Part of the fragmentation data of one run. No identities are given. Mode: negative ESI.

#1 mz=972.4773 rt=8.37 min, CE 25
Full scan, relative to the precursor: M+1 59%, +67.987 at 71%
# ProductMz|I(rel)
174.956|1.000
146.961|0.080
242.944|0.071
130.008|0.054
300.923|0.047
497.724|0.044

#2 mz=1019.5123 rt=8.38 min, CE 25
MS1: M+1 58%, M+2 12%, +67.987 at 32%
# ProductMz|I(rel)
883.536|1.000
303.235|0.232
241.012|0.200
281.250|0.183
579.296|0.134
417.244|0.113
78.958|0.058
152.996|0.049
811.776|0.048
223.001|0.046

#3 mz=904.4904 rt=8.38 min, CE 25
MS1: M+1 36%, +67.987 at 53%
# ProductMz|I(rel)
174.956|1.000
146.961|0.404
301.904|0.135
118.966|0.058
734.123|0.041
593.933|0.039
644.404|0.038
149.806|0.033
98.056|0.033

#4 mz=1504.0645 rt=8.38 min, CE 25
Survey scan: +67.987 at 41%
# ProductMz|I(rel)
253.218|1.000
714.511|0.775
279.234|0.232
227.202|0.103
419.845|0.054
1385.824|0.046
330.583|0.046
436.494|0.046
483.781|0.045
181.126|0.044
111.476|0.039

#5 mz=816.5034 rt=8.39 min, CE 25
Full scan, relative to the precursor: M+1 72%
# ProductMz|I(rel)
112.985|1.000
254.961|0.064
303.236|0.058
483.541|0.055
375.374|0.053
544.026|0.047
349.085|0.047

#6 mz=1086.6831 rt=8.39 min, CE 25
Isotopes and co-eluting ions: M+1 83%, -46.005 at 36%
# ProductMz|I(rel)
161.045|1.000
179.056|0.960
1040.685|0.932
883.537|0.745
101.024|0.394
1082.226|0.376
328.183|0.349
214.134|0.342

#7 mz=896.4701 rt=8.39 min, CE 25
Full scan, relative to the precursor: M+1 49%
# ProductMz|I(rel)
327.236|1.000
760.499|0.591
253.217|0.478
283.246|0.306
557.340|0.204

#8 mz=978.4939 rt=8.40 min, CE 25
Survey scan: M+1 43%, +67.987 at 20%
# ProductMz|I(rel)
112.985|1.000
180.973|0.180
910.557|0.140
567.189|0.053
662.890|0.053
404.357|0.046
430.705|0.045
125.986|0.041
154.848|0.039

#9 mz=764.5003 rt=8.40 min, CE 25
# ProductMz|I(rel)
303.234|1.000
253.218|0.863
714.507|0.108
279.234|0.083
259.245|0.080
478.293|0.068
168.043|0.057
227.201|0.055
329.250|0.034
224.069|0.034
704.544|0.022
275.202|0.019
281.251|0.017
277.218|0.014
585.803|0.013
566.420|0.013
139.134|0.013
322.730|0.012

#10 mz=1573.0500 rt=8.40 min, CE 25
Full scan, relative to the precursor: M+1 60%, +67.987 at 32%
# ProductMz|I(rel)
112.985|1.000
290.208|0.100
1156.754|0.098
512.276|0.096
718.171|0.093
1559.159|0.092
590.808|0.090
117.969|0.087
580.328|0.086
75.823|0.078

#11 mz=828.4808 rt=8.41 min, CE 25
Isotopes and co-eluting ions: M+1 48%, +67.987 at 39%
# ProductMz|I(rel)
327.234|1.000
253.218|0.712
760.494|0.572
283.242|0.365
450.261|0.151
112.985|0.090
382.298|0.090
229.197|0.078
789.195|0.074

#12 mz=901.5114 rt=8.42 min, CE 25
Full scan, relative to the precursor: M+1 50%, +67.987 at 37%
# ProductMz|I(rel)
833.521|1.000
303.234|0.212
241.013|0.212
102.956|0.207
255.233|0.135
319.231|0.133
279.233|0.132
281.247|0.114
152.996|0.106
783.470|0.087
808.610|0.083
818.461|0.081

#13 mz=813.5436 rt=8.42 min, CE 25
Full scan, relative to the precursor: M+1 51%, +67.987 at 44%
# ProductMz|I(rel)
112.985|1.000
159.084|0.830
753.527|0.226
692.649|0.171
116.899|0.145
345.927|0.144

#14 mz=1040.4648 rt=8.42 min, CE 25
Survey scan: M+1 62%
# ProductMz|I(rel)
174.956|1.000
242.943|0.317
161.046|0.115
640.294|0.073
263.077|0.067
382.198|0.066
427.888|0.066
319.770|0.065
280.706|0.063
370.293|0.062
85.107|0.057

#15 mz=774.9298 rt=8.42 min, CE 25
# ProductMz|I(rel)
253.218|1.000
279.234|0.254
714.511|0.239
227.202|0.111
254.222|0.106
715.513|0.089
478.297|0.034
280.238|0.030
168.042|0.026
224.069|0.020
460.285|0.012
228.205|0.010

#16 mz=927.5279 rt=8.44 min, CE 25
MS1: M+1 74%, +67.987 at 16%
# ProductMz|I(rel)
859.536|1.000
281.249|0.246
279.234|0.189
241.013|0.186
417.242|0.164
152.995|0.123
171.006|0.115
579.294|0.097
78.958|0.065
112.985|0.061
223.002|0.049
435.250|0.045
314.335|0.045
217.858|0.045
750.202|0.039
102.956|0.037
112.922|0.033

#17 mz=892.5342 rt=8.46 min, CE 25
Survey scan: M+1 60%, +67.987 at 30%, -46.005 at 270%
# ProductMz|I(rel)
112.985|1.000
854.915|0.100
75.613|0.076

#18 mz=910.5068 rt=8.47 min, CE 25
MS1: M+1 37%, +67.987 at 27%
# ProductMz|I(rel)
112.985|1.000
241.013|0.127
180.973|0.079
281.250|0.063
303.236|0.042
152.995|0.036
842.454|0.036
304.239|0.036
217.166|0.034
334.337|0.028
236.257|0.024
92.984|0.024
132.024|0.023

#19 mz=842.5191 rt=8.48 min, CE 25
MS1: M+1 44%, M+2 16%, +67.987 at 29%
# ProductMz|I(rel)
112.985|1.000
253.219|0.025
714.514|0.017
840.920|0.014
593.636|0.013
260.066|0.013

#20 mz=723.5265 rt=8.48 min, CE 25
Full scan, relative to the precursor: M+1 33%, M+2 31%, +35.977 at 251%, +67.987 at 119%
# ProductMz|I(rel)
673.531|1.000
168.043|0.189
227.202|0.078
301.946|0.075
78.958|0.069
228.205|0.065
199.135|0.060
255.234|0.046
663.445|0.036
200.138|0.036
340.661|0.034
256.237|0.033
100.921|0.029
110.873|0.029
174.921|0.028

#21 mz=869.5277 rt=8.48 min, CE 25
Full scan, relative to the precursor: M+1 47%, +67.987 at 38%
# ProductMz|I(rel)
112.985|1.000
673.529|0.088
180.973|0.085
501.329|0.016
419.984|0.016
88.037|0.014
107.998|0.013

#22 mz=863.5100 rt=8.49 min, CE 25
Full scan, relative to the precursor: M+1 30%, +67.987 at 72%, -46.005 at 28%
# ProductMz|I(rel)
174.956|1.000
146.961|0.249
152.995|0.036
419.810|0.034
281.248|0.025
799.864|0.023
439.985|0.022
724.768|0.022

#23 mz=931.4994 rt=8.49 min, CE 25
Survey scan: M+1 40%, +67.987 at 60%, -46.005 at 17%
# ProductMz|I(rel)
174.956|1.000
242.945|0.130
146.961|0.114
301.898|0.061
513.246|0.037

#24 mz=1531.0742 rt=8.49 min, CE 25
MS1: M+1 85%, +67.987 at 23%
# ProductMz|I(rel)
112.985|1.000
673.532|0.405
253.218|0.163
301.952|0.139
740.536|0.108
258.036|0.083
783.508|0.079
168.044|0.074
143.327|0.074
279.233|0.070
168.549|0.070
897.974|0.068
259.478|0.065
163.058|0.060

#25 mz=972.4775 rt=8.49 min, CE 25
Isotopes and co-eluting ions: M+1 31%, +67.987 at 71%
# ProductMz|I(rel)
174.956|1.000
112.985|0.317
301.900|0.230
727.468|0.088
146.961|0.079
214.775|0.073

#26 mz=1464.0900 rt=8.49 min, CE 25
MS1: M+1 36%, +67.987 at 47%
# ProductMz|I(rel)
673.533|1.000
674.535|0.956
253.218|0.213
168.043|0.153
78.958|0.073
1086.374|0.051
254.219|0.048
120.875|0.047
301.909|0.040
187.934|0.040

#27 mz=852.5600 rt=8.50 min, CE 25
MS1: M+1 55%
# ProductMz|I(rel)
255.234|1.000
171.102|0.963
201.113|0.499
125.097|0.425
792.544|0.174
199.134|0.130
168.043|0.127
330.253|0.122
187.097|0.111
345.245|0.101
157.123|0.098
480.312|0.095
329.251|0.094
224.070|0.080
96.959|0.077
331.259|0.071
634.414|0.069
229.145|0.069
253.219|0.059
301.903|0.056
254.222|0.055
664.420|0.048
78.958|0.044
464.313|0.039
603.219|0.038
306.928|0.037
518.676|0.037

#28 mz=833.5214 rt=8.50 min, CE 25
# ProductMz|I(rel)
833.522|1.000
279.234|0.279
241.012|0.250
255.234|0.230
281.249|0.164
152.995|0.137
391.227|0.122
553.279|0.099
253.217|0.093
223.002|0.086
78.958|0.065
417.241|0.056
282.253|0.044
297.040|0.042
327.235|0.040
746.491|0.039
328.239|0.034
112.985|0.027
418.249|0.024
773.539|0.024
415.228|0.022
96.969|0.021
579.293|0.019
283.243|0.018
743.702|0.016
315.047|0.015
435.253|0.015
420.224|0.014
436.259|0.014
334.965|0.013
163.144|0.013
577.282|0.013
483.918|0.013
571.299|0.012
284.249|0.012
204.859|0.012

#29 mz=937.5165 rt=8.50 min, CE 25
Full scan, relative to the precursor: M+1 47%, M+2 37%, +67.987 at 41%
# ProductMz|I(rel)
112.985|1.000
180.973|0.098
248.961|0.054
496.347|0.032
407.949|0.031
118.109|0.030

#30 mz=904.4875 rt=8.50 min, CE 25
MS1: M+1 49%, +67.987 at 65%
# ProductMz|I(rel)
174.956|1.000
112.985|0.844
146.961|0.320
170.102|0.085
902.878|0.078
279.269|0.077
256.066|0.074
98.123|0.071

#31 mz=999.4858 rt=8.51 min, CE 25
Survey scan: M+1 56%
# ProductMz|I(rel)
174.956|1.000
242.945|0.313
301.904|0.127
82.993|0.066

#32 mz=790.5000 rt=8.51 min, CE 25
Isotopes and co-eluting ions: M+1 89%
# ProductMz|I(rel)
375.232|1.000
329.250|0.241
393.243|0.222
703.475|0.208
253.218|0.207
78.958|0.181
239.239|0.117
279.235|0.099
327.232|0.024
740.518|0.020
285.259|0.019

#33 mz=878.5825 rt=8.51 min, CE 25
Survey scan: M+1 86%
# ProductMz|I(rel)
281.249|1.000
267.968|0.446
171.102|0.373
201.113|0.221
125.097|0.147
548.233|0.122
726.498|0.114
279.705|0.102
772.451|0.098
113.946|0.092
119.116|0.083

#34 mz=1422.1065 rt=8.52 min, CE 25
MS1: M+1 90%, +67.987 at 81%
# ProductMz|I(rel)
673.531|1.000
168.042|0.092
674.535|0.047
78.958|0.046
255.233|0.023
409.243|0.015
364.959|0.014
601.370|0.014
259.178|0.014
125.059|0.013
96.968|0.013

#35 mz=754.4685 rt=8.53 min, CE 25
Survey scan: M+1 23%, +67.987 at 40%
# ProductMz|I(rel)
253.219|1.000
754.468|0.784
152.996|0.318
255.235|0.286
518.252|0.258
391.228|0.223
686.476|0.208
274.235|0.116
255.912|0.107

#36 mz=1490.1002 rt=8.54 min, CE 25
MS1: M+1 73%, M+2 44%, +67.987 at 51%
# ProductMz|I(rel)
673.532|1.000
674.536|0.596
112.985|0.551
168.043|0.118
78.958|0.094
279.234|0.085
253.217|0.079
741.528|0.074
207.239|0.042
77.100|0.040

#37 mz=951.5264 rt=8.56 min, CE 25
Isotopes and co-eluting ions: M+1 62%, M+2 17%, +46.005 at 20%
# ProductMz|I(rel)
883.539|1.000
241.014|0.240
283.265|0.162
281.249|0.144
303.235|0.132
419.258|0.116
301.219|0.084
78.958|0.080
437.214|0.069
152.995|0.067
381.958|0.064
180.839|0.061
170.102|0.059
223.001|0.057
116.973|0.056

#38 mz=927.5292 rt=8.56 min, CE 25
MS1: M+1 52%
# ProductMz|I(rel)
859.537|1.000
281.251|0.242
241.014|0.237
102.956|0.198
171.006|0.177
279.235|0.165
78.958|0.131
152.996|0.112
927.529|0.094
149.900|0.082
328.284|0.076

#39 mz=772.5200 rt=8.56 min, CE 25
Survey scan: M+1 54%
# ProductMz|I(rel)
281.250|1.000
279.234|0.708
772.525|0.600
255.234|0.449
249.187|0.445
282.252|0.410
253.218|0.394
327.235|0.379
280.239|0.331
283.243|0.241
152.995|0.203
760.470|0.196
168.044|0.179

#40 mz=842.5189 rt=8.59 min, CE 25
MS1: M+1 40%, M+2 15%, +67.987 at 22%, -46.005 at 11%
# ProductMz|I(rel)
112.985|1.000
544.505|0.045
239.954|0.042
131.037|0.033

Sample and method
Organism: Homo sapiens
MS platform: ABI Sciex 6600 TripleTOF
This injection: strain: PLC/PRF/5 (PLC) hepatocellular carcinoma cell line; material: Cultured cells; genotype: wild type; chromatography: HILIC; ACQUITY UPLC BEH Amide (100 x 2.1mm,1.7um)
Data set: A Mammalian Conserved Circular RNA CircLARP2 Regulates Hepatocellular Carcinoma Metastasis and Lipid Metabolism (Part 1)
